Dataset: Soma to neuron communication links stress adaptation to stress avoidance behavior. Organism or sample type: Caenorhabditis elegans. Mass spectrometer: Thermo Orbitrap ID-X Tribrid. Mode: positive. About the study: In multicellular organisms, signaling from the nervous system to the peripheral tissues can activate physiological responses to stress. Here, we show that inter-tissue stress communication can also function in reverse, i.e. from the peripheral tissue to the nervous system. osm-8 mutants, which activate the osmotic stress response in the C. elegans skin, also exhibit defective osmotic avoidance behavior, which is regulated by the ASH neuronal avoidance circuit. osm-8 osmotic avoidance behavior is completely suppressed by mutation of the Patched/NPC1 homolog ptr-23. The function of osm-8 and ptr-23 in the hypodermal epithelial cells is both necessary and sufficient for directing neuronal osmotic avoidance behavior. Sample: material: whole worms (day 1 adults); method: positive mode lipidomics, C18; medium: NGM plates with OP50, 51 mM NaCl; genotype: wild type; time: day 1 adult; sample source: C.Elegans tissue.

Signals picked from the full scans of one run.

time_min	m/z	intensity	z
17.58	667.570	4.3e5	1
17.58	603.535	2.7e5	-
17.58	856.679	2.6e5	1
17.61	873.267	1.1e6	1
17.61	664.588	7.9e5	1
17.61	886.734	7.8e5	1
17.61	860.272	7.0e5	1
17.61	768.588	5.8e5	-
17.61	914.766	5.8e5	1
17.61	758.629	3.2e5	-
17.61	927.761	2.5e5	-
17.66	596.598	2.6e6	1
17.66	670.635	2.5e6	1
17.66	784.624	1.1e6	1
17.66	871.728	5.5e5	1
17.66	850.632	2.6e5	-
17.66	692.617	2.5e5	-
17.68	815.700	2.3e6	1
17.68	680.582	1.8e6	1
17.68	769.666	1.1e6	1
17.68	798.718	9.2e5	1
17.68	708.614	8.2e5	1
17.68	733.595	6.7e5	1
17.68	798.682	5.0e5	-
17.68	842.676	4.1e5	-
17.68	810.598	3.4e5	-
17.68	685.538	2.4e5	-
17.71	626.608	1.4e6	1
17.71	826.632	7.8e5	1
17.71	780.588	2.9e5	1
17.73	794.629	2.5e5	1
17.76	803.700	2.2e6	1
17.76	653.655	1.5e6	1
17.76	709.718	9.4e5	1
17.76	730.598	6.2e5	1
17.76	681.687	3.7e5	-
17.76	758.629	3.0e5	1
17.78	1246.199	2.0e6	1
17.78	660.590	1.8e6	1
17.78	683.666	1.4e6	1
17.78	725.713	1.0e6	1
17.78	642.567	8.9e5	1
17.78	696.662	5.2e5	1
17.78	1268.181	5.2e5	1
17.78	670.598	5.1e5	1
17.78	739.729	3.3e5	1
17.81	680.619	9.3e5	1
17.81	657.543	8.2e5	1
17.81	339.289	2.2e5	-
17.83	714.660	3.3e5	-
17.83	614.572	1.9e5	-
17.86	858.660	2.1e6	1
17.86	654.567	1.4e6	1
17.86	886.692	1.3e6	1
17.86	692.616	1.1e6	1
17.86	796.624	1.1e6	-
17.86	715.692	8.1e5	1
17.86	886.734	8.0e5	1
17.86	928.738	6.0e5	-
17.86	626.572	5.6e5	1
17.86	914.766	5.4e5	1
17.86	682.599	5.3e5	-
17.86	586.541	3.6e5	-
17.88	611.572	1.7e6	1
17.88	640.625	1.6e6	1
17.88	744.614	1.3e6	1
17.88	575.501	1.2e6	1
17.88	848.729	7.1e5	1
17.88	728.640	5.4e5	-
17.88	772.645	5.1e5	1
17.88	617.550	3.5e5	1
17.88	844.645	2.3e5	1
17.88	386.254	2.1e5	-
17.91	680.582	1.9e6	1
17.91	708.614	9.3e5	1
17.91	850.674	5.7e5	1
17.91	810.681	4.9e5	1
17.91	648.593	4.1e5	-
17.91	873.751	3.5e5	1
17.93	756.614	4.4e5	-
17.96	436.342	1.8e6	-
17.96	844.679	1.6e6	1
17.96	818.663	6.6e5	1
17.96	867.692	5.9e5	1
17.96	814.632	5.6e5	1
17.96	418.244	2.4e5	-
17.99	362.217	7.6e5	1
17.99	279.159	6.7e5	-
17.99	318.191	6.6e5	1
17.99	364.233	5.7e5	-
17.99	346.222	5.6e5	1
17.99	678.603	5.4e5	1
17.99	408.259	4.8e5	1
17.99	350.217	4.7e5	-
17.99	334.222	3.7e5	-
17.99	593.598	3.3e5	-
17.99	302.196	3.2e5	-
17.99	332.207	3.2e5	-
17.99	360.238	3.0e5	-
17.99	464.285	3.0e5	-
